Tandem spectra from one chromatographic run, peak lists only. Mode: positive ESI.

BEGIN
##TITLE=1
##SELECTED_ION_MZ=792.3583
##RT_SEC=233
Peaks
173.123 Th, 66
216.098 Th, 65
226.121 Th, 65
228.129 Th, 58
229.154 Th, 999
230.160 Th, 201
233.162 Th, 56
263.137 Th, 95
362.707 Th, 69
407.207 Th, 75
473.184 Th, 60
474.255 Th, 68
501.185 Th, 67
530.294 Th, 75
546.581 Th, 66
559.228 Th, 68
568.271 Th, 64
572.215 Th, 76
585.301 Th, 174
603.819 Th, 65
614.296 Th, 80
628.326 Th, 57
641.305 Th, 55
651.296 Th, 57
669.963 Th, 62
684.382 Th, 104
686.993 Th, 56
723.849 Th, 94
724.361 Th, 117
724.866 Th, 77
771.252 Th, 68
787.378 Th, 71
789.398 Th, 183
789.490 Th, 61
789.905 Th, 237
790.401 Th, 187
END

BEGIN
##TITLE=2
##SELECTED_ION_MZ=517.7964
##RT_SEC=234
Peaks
84.087 Th, 104
86.101 Th, 173
102.059 Th, 290
120.083 Th, 606
121.089 Th, 63
129.105 Th, 149
132.102 Th, 228
155.081 Th, 84
173.130 Th, 999
174.133 Th, 73
177.101 Th, 155
197.127 Th, 80
201.087 Th, 691
201.123 Th, 496
202.092 Th, 127
205.096 Th, 108
215.139 Th, 267
228.137 Th, 103
229.152 Th, 77
231.094 Th, 65
231.150 Th, 99
235.118 Th, 154
243.167 Th, 86
277.115 Th, 75
279.170 Th, 66
299.210 Th, 114
361.216 Th, 61
370.246 Th, 127
376.210 Th, 63
395.249 Th, 61
398.185 Th, 77
432.233 Th, 61
473.270 Th, 114
481.307 Th, 128
499.327 Th, 213
500.274 Th, 67
END

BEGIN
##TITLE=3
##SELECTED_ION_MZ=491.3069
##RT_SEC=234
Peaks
84.047 Th, 162
86.100 Th, 344
102.058 Th, 219
120.084 Th, 378
129.104 Th, 106
155.085 Th, 306
157.107 Th, 138
197.128 Th, 111
199.176 Th, 109
203.137 Th, 432
211.144 Th, 136
215.143 Th, 131
225.172 Th, 225
229.115 Th, 256
243.135 Th, 134
263.140 Th, 341
279.170 Th, 165
284.121 Th, 675
285.130 Th, 117
297.227 Th, 105
300.161 Th, 105
324.246 Th, 117
342.088 Th, 107
355.272 Th, 141
358.154 Th, 106
362.195 Th, 101
382.292 Th, 114
383.277 Th, 291
390.232 Th, 128
397.209 Th, 272
432.782 Th, 111
468.363 Th, 999
469.365 Th, 122
480.329 Th, 105
486.264 Th, 227
487.265 Th, 113
END

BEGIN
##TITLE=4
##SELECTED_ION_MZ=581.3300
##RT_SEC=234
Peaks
84.085 Th, 87
86.099 Th, 59
129.104 Th, 289
136.079 Th, 55
186.121 Th, 61
215.139 Th, 98
226.118 Th, 103
227.174 Th, 56
229.156 Th, 63
233.149 Th, 221
236.128 Th, 52
243.137 Th, 148
247.116 Th, 53
263.138 Th, 60
271.133 Th, 64
299.209 Th, 82
350.169 Th, 67
356.162 Th, 58
369.159 Th, 55
386.185 Th, 52
398.290 Th, 63
410.248 Th, 55
436.309 Th, 87
495.270 Th, 56
515.235 Th, 66
516.214 Th, 54
517.333 Th, 99
522.772 Th, 52
537.629 Th, 65
547.789 Th, 145
556.788 Th, 199
557.293 Th, 118
575.326 Th, 69
575.982 Th, 58
581.331 Th, 999
END

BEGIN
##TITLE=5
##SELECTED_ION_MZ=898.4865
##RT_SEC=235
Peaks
86.101 Th, 36
212.141 Th, 45
215.100 Th, 36
226.078 Th, 37
244.128 Th, 80
245.187 Th, 45
266.198 Th, 35
294.188 Th, 39
339.171 Th, 50
359.114 Th, 32
408.195 Th, 44
429.266 Th, 146
438.234 Th, 114
453.219 Th, 51
516.302 Th, 52
525.268 Th, 59
567.776 Th, 33
636.288 Th, 63
654.303 Th, 201
655.317 Th, 121
656.281 Th, 34
697.284 Th, 58
698.284 Th, 47
749.384 Th, 80
754.432 Th, 158
755.419 Th, 47
767.392 Th, 229
768.395 Th, 115
769.408 Th, 39
852.589 Th, 49
858.406 Th, 46
862.402 Th, 35
872.648 Th, 41
876.404 Th, 39
880.460 Th, 33
898.488 Th, 999
END

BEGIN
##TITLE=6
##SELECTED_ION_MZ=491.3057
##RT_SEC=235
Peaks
86.101 Th, 705
90.061 Th, 404
102.057 Th, 622
129.104 Th, 359
155.085 Th, 472
159.074 Th, 172
159.097 Th, 167
165.058 Th, 180
197.132 Th, 228
201.127 Th, 513
203.137 Th, 539
216.144 Th, 265
225.169 Th, 201
227.174 Th, 161
229.119 Th, 184
229.152 Th, 174
252.136 Th, 158
253.166 Th, 174
256.124 Th, 344
263.137 Th, 170
271.130 Th, 176
284.127 Th, 807
285.122 Th, 197
349.787 Th, 179
351.201 Th, 222
359.180 Th, 208
383.272 Th, 309
397.209 Th, 482
404.156 Th, 183
413.215 Th, 161
468.365 Th, 999
468.414 Th, 166
473.704 Th, 165
483.304 Th, 165
486.247 Th, 220
488.260 Th, 175
END

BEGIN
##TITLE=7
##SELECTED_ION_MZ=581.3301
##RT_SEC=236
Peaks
129.103 Th, 164
166.087 Th, 100
171.114 Th, 106
175.087 Th, 161
200.144 Th, 91
201.120 Th, 190
226.116 Th, 175
227.170 Th, 139
228.171 Th, 109
233.149 Th, 165
245.182 Th, 109
263.151 Th, 123
270.105 Th, 131
285.194 Th, 109
286.133 Th, 120
292.212 Th, 93
341.219 Th, 97
386.170 Th, 126
436.289 Th, 117
448.262 Th, 104
461.245 Th, 166
473.244 Th, 114
499.275 Th, 152
505.240 Th, 91
513.258 Th, 103
518.615 Th, 98
522.767 Th, 94
537.619 Th, 195
543.631 Th, 117
547.770 Th, 106
556.789 Th, 139
557.283 Th, 161
575.658 Th, 208
576.331 Th, 108
579.742 Th, 169
581.326 Th, 999
END

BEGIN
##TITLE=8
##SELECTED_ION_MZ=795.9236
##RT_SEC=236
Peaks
229.155 Th, 999
242.162 Th, 78
263.140 Th, 713
264.144 Th, 120
265.141 Th, 80
278.182 Th, 70
356.216 Th, 78
446.198 Th, 77
455.175 Th, 132
541.214 Th, 96
552.281 Th, 84
559.236 Th, 196
571.307 Th, 88
584.206 Th, 127
585.304 Th, 579
586.300 Th, 122
587.247 Th, 78
587.303 Th, 97
600.818 Th, 78
691.552 Th, 77
698.267 Th, 70
699.240 Th, 191
700.249 Th, 124
706.434 Th, 69
743.144 Th, 107
745.577 Th, 70
767.394 Th, 73
768.840 Th, 84
773.336 Th, 109
788.371 Th, 79
792.685 Th, 88
793.335 Th, 91
793.407 Th, 79
793.446 Th, 126
793.951 Th, 121
795.925 Th, 565
END

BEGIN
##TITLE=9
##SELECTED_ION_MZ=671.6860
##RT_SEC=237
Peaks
120.084 Th, 130
130.067 Th, 55
136.075 Th, 71
159.092 Th, 63
166.084 Th, 33
173.138 Th, 31
212.140 Th, 59
263.138 Th, 999
264.138 Th, 192
279.097 Th, 42
298.677 Th, 32
323.179 Th, 72
415.218 Th, 31
568.262 Th, 38
585.306 Th, 100
655.485 Th, 34
665.367 Th, 44
669.502 Th, 48
END

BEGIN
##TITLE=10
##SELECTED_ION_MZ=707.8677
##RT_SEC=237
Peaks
86.101 Th, 197
120.086 Th, 267
185.093 Th, 215
214.113 Th, 163
258.114 Th, 154
280.169 Th, 170
298.181 Th, 294
345.134 Th, 148
397.242 Th, 145
415.254 Th, 999
416.258 Th, 329
427.203 Th, 139
430.147 Th, 180
501.248 Th, 279
514.287 Th, 153
527.311 Th, 156
562.326 Th, 380
570.279 Th, 201
583.783 Th, 360
584.281 Th, 391
592.784 Th, 415
593.283 Th, 198
613.809 Th, 149
635.824 Th, 145
639.517 Th, 187
640.320 Th, 519
640.824 Th, 490
641.312 Th, 180
649.331 Th, 293
649.827 Th, 185
658.335 Th, 221
697.866 Th, 138
699.086 Th, 134
705.301 Th, 198
705.350 Th, 134
707.868 Th, 926
END

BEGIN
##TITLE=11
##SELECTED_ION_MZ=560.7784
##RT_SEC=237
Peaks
84.047 Th, 122
86.100 Th, 167
120.083 Th, 127
132.110 Th, 193
136.081 Th, 157
185.127 Th, 133
185.166 Th, 141
187.077 Th, 216
201.122 Th, 215
215.142 Th, 196
223.108 Th, 678
224.113 Th, 256
229.150 Th, 127
231.171 Th, 308
237.120 Th, 152
251.101 Th, 784
252.109 Th, 147
269.129 Th, 118
287.136 Th, 345
288.132 Th, 117
314.166 Th, 134
316.143 Th, 278
316.193 Th, 125
340.188 Th, 132
380.143 Th, 999
380.254 Th, 117
381.152 Th, 114
398.163 Th, 410
399.170 Th, 274
401.224 Th, 157
427.231 Th, 123
477.203 Th, 127
493.233 Th, 298
495.234 Th, 173
497.233 Th, 207
558.795 Th, 147
END

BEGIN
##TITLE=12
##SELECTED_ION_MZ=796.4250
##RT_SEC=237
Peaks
207.112 Th, 81
229.157 Th, 380
230.161 Th, 141
263.140 Th, 515
264.140 Th, 114
295.184 Th, 75
323.166 Th, 76
431.187 Th, 70
460.177 Th, 83
474.247 Th, 95
537.316 Th, 67
541.267 Th, 63
559.237 Th, 66
560.251 Th, 92
568.278 Th, 84
585.303 Th, 462
586.300 Th, 180
589.285 Th, 68
616.287 Th, 65
623.010 Th, 88
658.315 Th, 96
664.857 Th, 269
665.353 Th, 178
682.347 Th, 67
684.366 Th, 63
699.253 Th, 83
700.238 Th, 77
700.292 Th, 68
707.242 Th, 65
730.335 Th, 72
732.452 Th, 63
771.375 Th, 65
793.362 Th, 67
793.415 Th, 74
794.882 Th, 71
796.423 Th, 999
END

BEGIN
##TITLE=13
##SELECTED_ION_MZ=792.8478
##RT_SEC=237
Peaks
215.143 Th, 179
229.155 Th, 999
230.157 Th, 153
233.105 Th, 71
263.138 Th, 187
328.201 Th, 69
361.117 Th, 95
370.162 Th, 74
472.289 Th, 72
488.250 Th, 98
491.274 Th, 74
530.917 Th, 93
538.583 Th, 80
549.602 Th, 70
558.263 Th, 70
559.230 Th, 184
579.934 Th, 69
585.311 Th, 184
586.291 Th, 117
611.512 Th, 69
664.858 Th, 101
679.254 Th, 72
680.176 Th, 77
699.261 Th, 123
699.721 Th, 77
700.282 Th, 71
730.923 Th, 69
771.357 Th, 106
783.731 Th, 70
787.388 Th, 70
789.399 Th, 77
790.334 Th, 72
790.411 Th, 116
790.450 Th, 144
791.066 Th, 86
791.333 Th, 86
END

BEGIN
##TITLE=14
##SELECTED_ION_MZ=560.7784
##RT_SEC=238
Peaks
86.102 Th, 67
132.104 Th, 183
136.079 Th, 77
166.086 Th, 75
186.087 Th, 137
201.124 Th, 82
213.088 Th, 116
223.108 Th, 631
224.115 Th, 154
229.117 Th, 148
231.170 Th, 319
251.101 Th, 661
252.107 Th, 77
269.120 Th, 77
270.105 Th, 110
285.156 Th, 77
287.133 Th, 310
301.110 Th, 116
316.149 Th, 94
353.143 Th, 68
370.167 Th, 70
380.145 Th, 999
381.144 Th, 186
398.164 Th, 832
399.168 Th, 103
400.174 Th, 81
401.237 Th, 66
422.750 Th, 89
434.190 Th, 73
465.229 Th, 109
469.239 Th, 165
476.310 Th, 82
480.212 Th, 82
493.226 Th, 234
497.233 Th, 264
498.230 Th, 101
END

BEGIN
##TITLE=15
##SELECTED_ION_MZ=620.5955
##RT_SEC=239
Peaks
86.101 Th, 398
117.066 Th, 323
126.067 Th, 392
157.107 Th, 341
159.088 Th, 335
166.093 Th, 646
173.134 Th, 329
201.126 Th, 410
215.138 Th, 945
217.079 Th, 356
230.113 Th, 999
231.119 Th, 561
243.134 Th, 362
271.150 Th, 323
277.114 Th, 474
338.206 Th, 694
342.180 Th, 335
343.154 Th, 456
343.201 Th, 589
356.216 Th, 510
357.215 Th, 471
380.137 Th, 404
389.211 Th, 344
441.265 Th, 377
482.096 Th, 344
486.266 Th, 395
506.247 Th, 335
520.241 Th, 564
559.228 Th, 386
571.258 Th, 317
588.301 Th, 323
591.792 Th, 320
593.497 Th, 398
610.354 Th, 320
618.382 Th, 356
619.026 Th, 727
END

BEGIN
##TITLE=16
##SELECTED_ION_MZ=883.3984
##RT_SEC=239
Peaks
193.105 Th, 109
260.123 Th, 104
279.138 Th, 151
294.185 Th, 101
407.193 Th, 272
445.227 Th, 89
458.244 Th, 156
459.244 Th, 130
538.745 Th, 100
656.768 Th, 105
657.800 Th, 95
663.358 Th, 89
666.274 Th, 233
697.892 Th, 124
717.825 Th, 104
744.039 Th, 104
760.420 Th, 112
801.743 Th, 100
808.194 Th, 112
810.030 Th, 103
810.698 Th, 107
822.710 Th, 96
843.616 Th, 110
861.389 Th, 138
879.470 Th, 118
879.805 Th, 89
880.107 Th, 88
880.366 Th, 101
880.416 Th, 102
880.505 Th, 116
880.634 Th, 108
880.856 Th, 101
881.450 Th, 146
881.496 Th, 234
881.872 Th, 103
883.397 Th, 999
END

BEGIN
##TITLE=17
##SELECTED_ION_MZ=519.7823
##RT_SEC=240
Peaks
86.101 Th, 234
110.074 Th, 56
120.083 Th, 135
132.104 Th, 549
136.077 Th, 51
166.063 Th, 89
170.122 Th, 51
197.128 Th, 201
207.124 Th, 151
215.140 Th, 947
216.143 Th, 123
225.125 Th, 53
235.119 Th, 999
236.122 Th, 128
243.135 Th, 206
245.184 Th, 137
268.166 Th, 64
279.170 Th, 60
287.135 Th, 51
293.113 Th, 51
301.127 Th, 56
370.187 Th, 54
398.182 Th, 369
399.179 Th, 70
399.260 Th, 168
426.180 Th, 45
431.240 Th, 132
440.237 Th, 95
449.251 Th, 70
454.232 Th, 52
459.231 Th, 288
460.235 Th, 104
477.244 Th, 251
519.787 Th, 75
END

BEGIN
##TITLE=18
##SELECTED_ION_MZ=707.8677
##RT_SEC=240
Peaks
86.100 Th, 118
167.084 Th, 72
185.091 Th, 137
231.169 Th, 280
270.178 Th, 100
280.164 Th, 110
298.176 Th, 108
314.150 Th, 126
359.116 Th, 103
397.251 Th, 77
415.254 Th, 877
416.255 Th, 293
430.152 Th, 184
500.742 Th, 136
501.247 Th, 82
549.270 Th, 114
549.770 Th, 90
562.323 Th, 235
563.321 Th, 78
583.779 Th, 338
584.278 Th, 245
584.778 Th, 77
592.783 Th, 221
593.285 Th, 149
626.321 Th, 96
635.327 Th, 159
635.838 Th, 72
640.323 Th, 537
640.821 Th, 416
641.333 Th, 129
649.325 Th, 237
649.830 Th, 277
650.328 Th, 65
698.867 Th, 81
699.356 Th, 65
707.865 Th, 999
END

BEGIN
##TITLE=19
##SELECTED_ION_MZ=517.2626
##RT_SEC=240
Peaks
86.099 Th, 303
102.061 Th, 53
120.082 Th, 127
132.103 Th, 524
136.078 Th, 90
159.094 Th, 47
166.063 Th, 67
171.115 Th, 56
183.117 Th, 56
197.131 Th, 200
207.124 Th, 160
215.138 Th, 999
216.143 Th, 60
235.118 Th, 775
236.121 Th, 116
243.135 Th, 196
245.186 Th, 150
246.185 Th, 65
252.146 Th, 48
273.137 Th, 45
283.204 Th, 47
287.133 Th, 49
319.178 Th, 58
370.184 Th, 82
398.180 Th, 375
399.181 Th, 89
399.257 Th, 210
403.236 Th, 55
431.234 Th, 59
432.232 Th, 46
440.239 Th, 134
449.252 Th, 86
455.207 Th, 60
459.232 Th, 193
460.232 Th, 117
477.247 Th, 104
END

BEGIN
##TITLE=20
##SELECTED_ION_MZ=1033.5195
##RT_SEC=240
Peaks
204.088 Th, 65
229.146 Th, 112
299.167 Th, 72
355.231 Th, 57
394.200 Th, 62
398.169 Th, 73
399.168 Th, 68
406.196 Th, 62
407.192 Th, 97
416.213 Th, 60
497.235 Th, 73
546.309 Th, 57
628.325 Th, 394
629.333 Th, 150
669.290 Th, 71
683.397 Th, 80
695.830 Th, 62
708.366 Th, 78
741.410 Th, 122
759.347 Th, 57
760.422 Th, 64
786.128 Th, 67
795.640 Th, 65
798.335 Th, 68
803.351 Th, 121
844.876 Th, 70
873.757 Th, 62
884.415 Th, 74
902.424 Th, 113
903.441 Th, 76
904.424 Th, 79
908.223 Th, 62
1007.517 Th, 71
1015.489 Th, 62
1031.518 Th, 68
1033.510 Th, 999
END

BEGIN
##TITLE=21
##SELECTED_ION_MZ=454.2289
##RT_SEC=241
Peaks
86.102 Th, 137
102.058 Th, 96
103.059 Th, 132
113.074 Th, 245
114.058 Th, 128
120.087 Th, 292
132.106 Th, 498
137.084 Th, 86
159.093 Th, 83
185.054 Th, 88
202.082 Th, 200
209.130 Th, 84
213.047 Th, 88
229.153 Th, 151
230.076 Th, 999
231.076 Th, 98
233.166 Th, 131
255.132 Th, 128
260.122 Th, 113
261.161 Th, 146
272.161 Th, 285
276.140 Th, 117
277.116 Th, 102
281.112 Th, 169
284.130 Th, 76
289.188 Th, 77
315.173 Th, 159
316.171 Th, 88
324.147 Th, 77
343.159 Th, 892
344.166 Th, 307
357.218 Th, 93
389.220 Th, 104
391.728 Th, 104
399.171 Th, 109
438.212 Th, 83
END

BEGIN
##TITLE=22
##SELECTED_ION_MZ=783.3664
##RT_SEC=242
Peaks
101.074 Th, 71
173.092 Th, 81
183.149 Th, 409
184.151 Th, 85
205.100 Th, 83
211.145 Th, 383
211.203 Th, 87
241.079 Th, 92
263.136 Th, 97
318.185 Th, 134
327.144 Th, 85
341.152 Th, 118
352.106 Th, 81
369.141 Th, 631
369.236 Th, 102
370.142 Th, 101
415.237 Th, 999
416.235 Th, 203
438.195 Th, 128
441.192 Th, 76
466.199 Th, 435
467.205 Th, 162
551.282 Th, 300
552.277 Th, 144
562.234 Th, 83
579.268 Th, 250
580.282 Th, 131
607.838 Th, 76
618.272 Th, 78
641.248 Th, 76
716.299 Th, 85
719.722 Th, 99
728.369 Th, 73
732.318 Th, 75
753.911 Th, 71
774.422 Th, 88
END

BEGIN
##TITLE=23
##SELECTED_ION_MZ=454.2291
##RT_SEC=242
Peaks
86.103 Th, 290
113.076 Th, 213
114.058 Th, 297
120.084 Th, 176
129.103 Th, 180
132.105 Th, 294
143.119 Th, 199
155.092 Th, 122
156.072 Th, 102
170.061 Th, 152
171.063 Th, 90
184.071 Th, 123
185.059 Th, 127
199.180 Th, 107
202.083 Th, 101
213.068 Th, 202
225.127 Th, 109
229.155 Th, 999
230.076 Th, 696
231.160 Th, 106
242.190 Th, 91
249.125 Th, 186
272.158 Th, 105
277.117 Th, 236
278.134 Th, 127
284.118 Th, 102
288.926 Th, 91
297.171 Th, 97
298.135 Th, 113
326.147 Th, 183
343.162 Th, 250
344.161 Th, 232
370.094 Th, 90
373.210 Th, 89
399.661 Th, 136
425.924 Th, 97
END

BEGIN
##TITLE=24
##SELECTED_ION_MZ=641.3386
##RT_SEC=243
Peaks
93.047 Th, 81
120.082 Th, 122
129.102 Th, 94
212.140 Th, 138
215.139 Th, 143
227.060 Th, 87
227.152 Th, 93
229.155 Th, 156
243.134 Th, 127
263.139 Th, 999
264.144 Th, 226
265.151 Th, 133
323.170 Th, 150
328.217 Th, 109
374.173 Th, 85
377.184 Th, 124
397.215 Th, 130
403.155 Th, 82
413.237 Th, 106
454.268 Th, 92
466.776 Th, 84
503.272 Th, 82
505.752 Th, 114
510.294 Th, 84
522.303 Th, 89
525.203 Th, 84
538.226 Th, 97
584.002 Th, 89
585.305 Th, 170
595.301 Th, 82
609.322 Th, 84
625.023 Th, 92
630.361 Th, 85
635.497 Th, 90
638.376 Th, 114
639.351 Th, 94
END

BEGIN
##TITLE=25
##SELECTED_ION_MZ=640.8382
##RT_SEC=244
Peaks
86.101 Th, 88
113.072 Th, 92
159.095 Th, 98
169.140 Th, 103
203.144 Th, 117
205.057 Th, 82
215.147 Th, 94
229.155 Th, 149
230.161 Th, 94
244.129 Th, 108
263.141 Th, 999
264.146 Th, 191
272.178 Th, 112
300.153 Th, 80
323.175 Th, 93
327.181 Th, 98
397.208 Th, 140
413.216 Th, 143
480.778 Th, 95
501.949 Th, 117
521.500 Th, 93
521.742 Th, 81
538.696 Th, 118
542.317 Th, 105
543.317 Th, 87
573.340 Th, 104
585.294 Th, 183
586.299 Th, 88
587.309 Th, 101
601.338 Th, 80
601.516 Th, 94
637.751 Th, 85
638.372 Th, 104
638.666 Th, 89
639.006 Th, 82
639.337 Th, 162
END

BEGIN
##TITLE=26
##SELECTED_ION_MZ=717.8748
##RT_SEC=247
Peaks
115.097 Th, 47
129.109 Th, 42
136.078 Th, 39
166.092 Th, 40
212.143 Th, 41
229.127 Th, 45
249.129 Th, 46
258.111 Th, 39
263.138 Th, 999
264.142 Th, 154
279.102 Th, 47
283.131 Th, 59
293.190 Th, 51
319.136 Th, 52
415.256 Th, 53
425.716 Th, 51
444.243 Th, 39
471.229 Th, 51
486.262 Th, 48
515.798 Th, 43
535.292 Th, 45
571.225 Th, 42
573.293 Th, 45
579.369 Th, 41
585.305 Th, 229
587.309 Th, 71
590.328 Th, 45
652.296 Th, 46
682.091 Th, 41
682.307 Th, 42
687.389 Th, 64
711.280 Th, 42
713.565 Th, 51
714.440 Th, 51
715.427 Th, 45
717.870 Th, 68
END

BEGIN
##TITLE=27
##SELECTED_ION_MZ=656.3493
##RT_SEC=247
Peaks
120.083 Th, 542
136.078 Th, 164
145.066 Th, 178
173.056 Th, 168
183.148 Th, 136
201.130 Th, 188
215.143 Th, 192
229.122 Th, 195
229.151 Th, 152
230.078 Th, 478
233.167 Th, 148
236.117 Th, 164
245.185 Th, 189
249.155 Th, 136
258.117 Th, 135
262.115 Th, 204
277.154 Th, 136
318.185 Th, 239
349.149 Th, 764
350.155 Th, 234
377.142 Th, 999
444.220 Th, 135
462.236 Th, 188
484.346 Th, 140
490.223 Th, 359
491.223 Th, 230
530.974 Th, 152
557.822 Th, 189
592.864 Th, 569
650.342 Th, 140
651.670 Th, 140
653.371 Th, 220
653.825 Th, 194
654.318 Th, 233
END

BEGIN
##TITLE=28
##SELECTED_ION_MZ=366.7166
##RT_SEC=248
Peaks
83.053 Th, 185
86.104 Th, 297
98.101 Th, 69
118.096 Th, 70
120.084 Th, 999
122.095 Th, 87
139.088 Th, 91
143.117 Th, 163
144.125 Th, 74
158.122 Th, 165
158.154 Th, 100
159.121 Th, 72
166.087 Th, 94
167.083 Th, 138
168.086 Th, 113
171.114 Th, 91
185.095 Th, 185
201.125 Th, 77
207.115 Th, 104
217.134 Th, 145
226.119 Th, 70
228.134 Th, 91
245.124 Th, 118
246.129 Th, 72
267.102 Th, 81
273.161 Th, 151
280.168 Th, 142
287.006 Th, 79
296.142 Th, 75
301.042 Th, 88
304.143 Th, 72
314.153 Th, 156
332.157 Th, 209
333.207 Th, 72
352.201 Th, 80
361.226 Th, 74
END

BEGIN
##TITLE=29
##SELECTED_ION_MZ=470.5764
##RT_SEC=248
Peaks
86.100 Th, 290
110.073 Th, 151
120.084 Th, 117
126.055 Th, 84
129.106 Th, 108
132.105 Th, 468
136.078 Th, 114
155.084 Th, 331
162.068 Th, 87
166.061 Th, 162
167.094 Th, 104
195.082 Th, 119
207.119 Th, 157
208.071 Th, 228
225.098 Th, 999
229.152 Th, 103
235.115 Th, 218
240.173 Th, 236
243.147 Th, 123
253.180 Th, 95
273.133 Th, 110
289.086 Th, 87
302.156 Th, 85
318.151 Th, 103
338.179 Th, 93
348.192 Th, 110
372.167 Th, 304
381.194 Th, 235
398.189 Th, 92
400.426 Th, 93
410.727 Th, 85
411.213 Th, 180
412.733 Th, 100
424.706 Th, 261
425.203 Th, 179
454.230 Th, 115
END

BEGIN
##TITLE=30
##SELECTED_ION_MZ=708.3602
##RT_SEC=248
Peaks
118.087 Th, 111
120.082 Th, 142
167.084 Th, 145
185.089 Th, 118
225.095 Th, 147
229.152 Th, 160
231.170 Th, 320
240.170 Th, 129
255.152 Th, 111
263.136 Th, 119
265.155 Th, 107
280.168 Th, 110
314.153 Th, 181
318.200 Th, 133
359.120 Th, 111
399.262 Th, 147
415.254 Th, 999
416.258 Th, 342
425.244 Th, 119
430.157 Th, 637
431.161 Th, 104
501.233 Th, 137
562.320 Th, 559
563.323 Th, 257
584.289 Th, 141
593.276 Th, 119
615.307 Th, 105
636.316 Th, 119
640.308 Th, 105
640.828 Th, 372
641.312 Th, 267
641.815 Th, 116
700.366 Th, 146
705.357 Th, 430
705.868 Th, 344
706.364 Th, 275
END

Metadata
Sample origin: Homo sapiens
Acquired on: maXis
Sample: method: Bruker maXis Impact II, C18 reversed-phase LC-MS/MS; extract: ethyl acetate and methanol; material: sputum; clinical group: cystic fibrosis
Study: Longitudinal CF Sputum Samples
MassIVE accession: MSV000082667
